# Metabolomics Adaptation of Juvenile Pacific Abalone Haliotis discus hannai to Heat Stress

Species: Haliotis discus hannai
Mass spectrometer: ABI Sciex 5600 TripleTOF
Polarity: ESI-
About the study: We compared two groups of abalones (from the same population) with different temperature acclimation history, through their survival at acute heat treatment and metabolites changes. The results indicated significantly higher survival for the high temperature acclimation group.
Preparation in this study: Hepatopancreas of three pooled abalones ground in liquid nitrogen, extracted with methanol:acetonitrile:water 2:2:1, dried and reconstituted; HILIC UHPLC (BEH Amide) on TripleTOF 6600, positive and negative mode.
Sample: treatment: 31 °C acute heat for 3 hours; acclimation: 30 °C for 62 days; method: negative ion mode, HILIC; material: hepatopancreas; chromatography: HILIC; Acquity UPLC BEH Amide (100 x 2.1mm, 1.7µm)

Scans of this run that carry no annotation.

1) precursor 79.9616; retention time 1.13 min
63.9641 11
64.9637 5
79.9577 100

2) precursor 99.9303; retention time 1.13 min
41.9981 100
44.0218 43
45.0006 50
55.0058 43
56.0152 43
59.0118 43
72.9950 100
79.9589 43
99.9275 50

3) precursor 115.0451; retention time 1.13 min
41.0076 15
41.9990 7
43.0196 22
53.0045 6
58.0078 6
81.9529 22
95.9474 7
97.9468 100

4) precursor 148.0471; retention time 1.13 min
46.9953 100
48.0006 25
92.0482 8
100.0104 4
102.0330 5
131.0386 5

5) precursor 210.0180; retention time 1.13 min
41.9981 52
61.9902 13
79.9577 100
80.9661 37
81.9555 5
86.0275 5
93.9686 5
94.9794 5
96.9577 5
102.0202 5
106.9818 34
109.0000 5
114.0050 5
149.9881 60

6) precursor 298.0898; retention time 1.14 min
41.9999 8
59.0161 4
79.9577 17
80.9661 8
82.9597 4
99.0095 8
119.9751 13
122.9752 8
124.0059 100
183.0116 8
184.0168 8
190.0552 8
221.1533 13
236.1084 8

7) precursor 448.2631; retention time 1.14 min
61.9880 100
255.2326 6
448.2639 3

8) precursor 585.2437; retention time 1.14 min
61.9924 2
481.1954 36
482.2040 4
509.1937 100
511.2252 2
525.1952 2
541.2252 20

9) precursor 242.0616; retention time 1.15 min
41.9999 2
79.9577 39
80.9636 6
106.9833 6
124.0090 100

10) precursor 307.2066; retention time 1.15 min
59.0129 51
71.0499 38
80.9649 38
97.0047 26
98.0372 26
99.0151 26
109.0676 51
111.0445 51
122.9721 26
124.0090 38
127.0762 51
167.1089 38
195.1434 38
289.1783 100

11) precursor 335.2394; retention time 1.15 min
41.0031 42
43.0196 56
59.0129 70
69.0353 42
79.9577 42
95.0479 42
123.0827 56
125.1006 70
137.0615 56
151.0744 70
155.0733 88
169.0821 100
173.0208 100
179.1445 70

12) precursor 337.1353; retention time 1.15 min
79.9577 20
91.0586 28
96.9618 20
116.0518 36
119.9736 20
121.0287 88
124.0074 26
128.0508 20
132.0443 28
150.0570 22
190.0513 52
194.0123 20
246.0864 31
319.2288 100

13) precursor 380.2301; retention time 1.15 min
59.0118 22
61.9891 22
79.9577 54
80.9674 22
99.0095 22
106.9804 32
122.9736 43
124.0074 98
132.0491 43
152.0016 100
194.0123 43
206.0072 22
260.0371 22
319.2339 22

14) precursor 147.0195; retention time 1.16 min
46.9982 100

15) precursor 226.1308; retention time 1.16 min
41.9990 100
59.0183 20
60.0168 20
61.9891 40
63.9922 20
79.9564 60
80.9181 20
82.0343 20
84.0539 40
94.9849 20
96.0176 40
98.0275 20
122.9752 80
199.1389 60

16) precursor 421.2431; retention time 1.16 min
59.0139 23
80.9636 23
122.9752 15
124.0074 15
147.0084 15
169.0949 38
183.1162 15
200.1397 89
247.0309 15
255.1653 15
268.1994 15
284.9995 23
353.2164 23
385.2402 100

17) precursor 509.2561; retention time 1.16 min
59.0129 2
79.9552 6
94.9835 4
122.9767 100
173.0171 3

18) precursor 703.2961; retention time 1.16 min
94.9835 6
99.0109 12
122.9752 30
147.0118 12
173.0208 12
194.0123 6
385.2320 6
460.2081 6
483.2105 6
490.2172 6
503.2274 6
534.2189 18
555.2289 100
659.2944 30

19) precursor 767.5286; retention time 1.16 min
123.9746 11
152.9943 11
194.0182 11
203.0328 11
255.2327 44
301.2188 55
329.0146 11
437.2170 11
465.2777 22
511.2506 22
533.2677 11
555.2421 100
593.2023 22
659.2763 11

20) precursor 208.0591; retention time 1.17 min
41.9989 6
59.0128 3
61.9879 2
79.9576 100
80.9635 10
94.9821 6
100.0792 4
104.0486 4
106.9789 21
122.9751 7
124.0089 4
142.0851 5
144.0990 4
164.0150 2

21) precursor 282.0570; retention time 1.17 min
41.9999 11
42.9947 11
65.9974 16
79.9564 64
80.9623 21
94.9780 11
96.9562 16
106.9774 16
119.9750 21
122.9751 16
136.0089 21
150.0190 16
174.0518 100
237.9928 41

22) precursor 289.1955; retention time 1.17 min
41.9999 40
59.0150 60
61.9890 60
79.9551 60
80.9661 60
115.0441 40
122.9798 60
140.9867 40
163.0499 100
169.0418 40
182.1323 40
218.0482 40
229.0276 40
229.1616 40

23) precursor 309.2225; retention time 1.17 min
46.9972 14
59.0139 4
71.0534 3
79.9589 4
83.0173 3
96.9604 5
99.0080 100
122.9751 6
124.0136 3
129.0194 3
147.0117 17
151.1140 3
247.1301 4
291.1914 4

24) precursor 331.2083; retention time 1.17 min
59.0139 16
71.0499 10
80.9673 10
83.0506 10
85.0630 6
93.0242 6
98.9549 10
109.0660 16
127.0777 10
135.0322 100
149.0944 20
217.1609 13
241.1620 13
269.1920 25

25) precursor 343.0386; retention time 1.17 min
41.9989 23
59.0150 12
80.9673 12
97.0047 12
99.0150 12
112.9973 29
116.9299 12
119.9796 12
122.9782 12
134.9816 17
173.0188 100
245.0072 17
289.1782 23
319.2236 17

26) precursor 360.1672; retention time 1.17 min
41.9953 4
61.9890 14
74.0276 7
79.9576 36
80.9648 14
94.9807 4
124.0058 26
148.0427 7
164.0347 100
173.0188 7
206.0494 18
300.0028 7
333.1953 7
342.1404 10

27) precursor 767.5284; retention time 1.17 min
79.9564 20
119.9735 20
122.9767 20
152.9959 40
164.0437 40
194.0082 40
206.0413 20
255.2347 100
301.2162 60
360.1672 40
437.1991 20
465.2561 40
529.2509 40
765.0923 40

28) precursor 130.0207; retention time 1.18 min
42.0008 100
44.0134 43
58.0302 43
59.0161 50
68.0173 50
73.0346 50
79.9551 43

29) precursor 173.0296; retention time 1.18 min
41.9989 100
97.0033 3
112.9988 10

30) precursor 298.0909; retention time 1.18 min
79.9564 21
80.9648 22
96.9618 5
99.0094 5
106.9789 5
119.9842 5
122.9829 5
124.0058 100
153.9796 8
175.0432 5
183.0096 5
184.0166 5
255.2325 5
280.0649 5

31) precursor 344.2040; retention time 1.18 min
41.9999 100
61.9890 67
65.9974 33
79.9551 100
80.9699 33
106.9789 67
119.9719 67
122.9767 67
124.0074 67
131.0159 67
196.0237 67
257.0700 67
272.2070 100
284.2715 67

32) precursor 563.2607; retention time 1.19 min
61.9879 51
99.0094 11
111.0444 23
122.9751 23
449.1954 17
470.2589 17
475.2363 23
490.2044 17
492.2195 17
501.2272 17
503.2207 17
519.2409 100
536.2213 17
545.2273 17

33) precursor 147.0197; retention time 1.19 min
46.9982 100

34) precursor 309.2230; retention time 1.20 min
46.9982 19
79.9563 10
80.9673 10
83.0518 10
86.0326 10
94.9793 10
96.9603 19
97.0683 10
99.0079 100
122.9735 24
147.0099 14
171.1034 14
195.1392 14
291.1936 24

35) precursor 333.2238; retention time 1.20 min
59.0139 32
69.0352 25
99.0093 32
125.0941 32
139.1124 91
149.0943 25
163.1162 25
169.0874 32
177.1261 25
191.1434 25
197.1190 25
206.1299 43
289.1708 39
315.1563 100

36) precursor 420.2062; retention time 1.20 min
59.0149 36
61.9879 72
63.9640 54
80.9660 36
99.0093 36
108.0118 100
121.0610 36
122.9797 36
124.0073 36
134.1046 36
139.1107 36
150.0224 36
194.0140 54
356.2280 54

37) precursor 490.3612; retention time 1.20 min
61.9890 67
80.9648 100
99.0066 33
122.9750 100
123.9885 33
130.0221 33
181.0849 33
192.0323 33
194.0238 33
240.9895 33
242.0531 33
272.0585 33
320.0676 33
342.1557 33

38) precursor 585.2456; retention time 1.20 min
75.0114 3
481.2040 18
509.1994 100
541.2212 15

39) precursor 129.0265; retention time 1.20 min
41.0031 18
54.9026 4
55.0214 9
56.0224 4
57.0378 4
60.9665 4
67.0196 100
69.0352 4
80.9774 4
83.0557 4
85.0293 4

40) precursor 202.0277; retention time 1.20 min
45.9987 3
59.0182 6
73.0298 3
79.9563 36
80.9648 12
81.9274 3
94.0298 100
96.9631 12
99.9260 9
106.9817 9
119.9796 3
129.0528 3
132.0296 3
202.0266 6

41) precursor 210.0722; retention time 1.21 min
61.9879 100
79.9588 4
80.9660 2
81.9528 13
108.9764 3

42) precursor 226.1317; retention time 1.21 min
41.9962 50
59.0149 50
61.9857 100
79.9563 100
80.9648 50
81.9528 50
84.0538 50
94.9807 50
96.0093 75
122.9750 75
125.9995 50
129.1023 50
140.9866 75
155.1186 50

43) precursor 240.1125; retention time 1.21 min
41.9998 67
46.9972 33
61.9868 33
65.0033 33
79.9576 67
80.9686 67
92.0252 33
96.9617 100
98.9898 33
123.9901 33
126.0201 33
132.0490 33
150.0034 33
224.0317 100

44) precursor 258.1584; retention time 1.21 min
42.0007 33
59.0139 67
61.9956 33
75.0114 33
78.9193 67
79.9563 67
80.9635 100
83.0236 33
85.0034 33
87.0589 67
94.9820 33
96.9562 33
109.9468 67
150.0533 67

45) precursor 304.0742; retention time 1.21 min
41.9980 13
79.9563 26
80.9155 50
91.0571 100
97.0060 26
119.9780 13
122.9735 13
124.0088 13
140.0122 26
162.0590 13
163.0372 20
190.0588 13
192.0342 13
202.0166 20

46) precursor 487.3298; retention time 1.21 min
91.0558 7
96.9603 7
122.9735 22
129.0528 15
147.0168 7
153.9795 7
163.0390 7
168.9887 7
171.0538 7
177.0513 7
181.0717 7
194.0081 15
339.2014 15
472.2263 100

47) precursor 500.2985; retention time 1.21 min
61.9890 2
84.0061 2
98.0190 2
99.0135 2
122.9703 5
299.1707 51
300.1828 5
371.2225 5
394.2395 5
396.2314 5
428.2681 5
438.2426 7
470.2556 100
487.2868 5

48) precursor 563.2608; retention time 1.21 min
61.9879 68
111.0444 15
122.9750 44
147.0116 20
292.1272 10
386.1891 20
449.2041 15
470.2647 32
475.2544 20
490.1948 20
501.2395 15
503.2110 15
519.2374 100
527.2093 20

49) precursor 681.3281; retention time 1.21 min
61.9868 3
99.0107 6
122.9735 5
147.0150 6
474.2348 3
487.2496 3
489.2618 13
519.2278 5
533.2508 100
555.2182 3
563.2338 15
607.1895 3

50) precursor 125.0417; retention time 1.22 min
41.0040 2
41.9999 100
79.9576 3
81.9541 62

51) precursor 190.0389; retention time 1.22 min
41.0184 9
41.9990 34
61.9891 34
65.9985 9
72.9914 17
79.9576 34
80.9674 17
82.0394 17
91.0599 9
106.9789 100
124.0074 52
127.0556 17
130.9291 17
148.0034 51

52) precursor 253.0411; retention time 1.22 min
59.0150 14
61.9846 5
78.9181 9
79.9614 14
80.9661 100
81.9529 5
96.9590 9
122.9751 9
124.9685 9
125.0707 14
157.1222 9
159.0569 9
167.0834 9
171.0576 9

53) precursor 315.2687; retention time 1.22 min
61.9902 31
79.9539 46
80.9674 31
91.0197 31
99.0066 46
119.9781 31
122.9767 31
144.9556 46
195.0098 31
223.0276 62
228.0971 31
231.0782 31
255.2325 100
297.2417 46

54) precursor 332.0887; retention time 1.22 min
61.9891 7
79.9576 22
80.9661 7
94.9835 7
109.0440 14
122.9751 77
124.0074 100
127.0540 10
172.0387 7
179.0259 10
190.0183 7
208.0655 33
276.0229 10
305.1485 32

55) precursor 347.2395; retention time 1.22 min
79.9564 16
80.9712 23
99.0108 16
121.1060 16
122.9814 16
124.0058 16
125.0408 16
126.0028 16
127.0730 23
129.0561 16
199.1428 39
267.1945 100
293.1732 31
320.1710 39

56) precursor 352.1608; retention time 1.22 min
46.9972 8
61.9902 3
71.0132 3
79.9602 3
80.9623 3
96.9604 3
99.0080 100
122.9751 7
124.0058 3
147.0135 27
180.9943 3
199.1309 3
204.1275 3
208.0655 5

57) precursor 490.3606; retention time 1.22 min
61.9880 33
79.9576 33
80.9648 33
99.0122 100
122.9845 33
124.0058 33
147.0169 33
194.0122 33
241.0028 100
295.0459 33
308.0348 29
318.1374 29
366.1849 33
432.2474 33

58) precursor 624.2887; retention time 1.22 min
79.9602 4
94.9808 3
122.9751 100
490.3321 8
510.1992 3

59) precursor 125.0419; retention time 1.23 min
42.0008 100
81.9554 62

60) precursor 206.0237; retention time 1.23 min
42.0035 5
61.9902 19
71.0487 5
79.9576 89
80.9636 100
81.9529 5
82.9674 5
98.0567 10
106.9876 5
108.9751 5
121.9751 5
124.0105 10
136.0056 81
150.0242 55
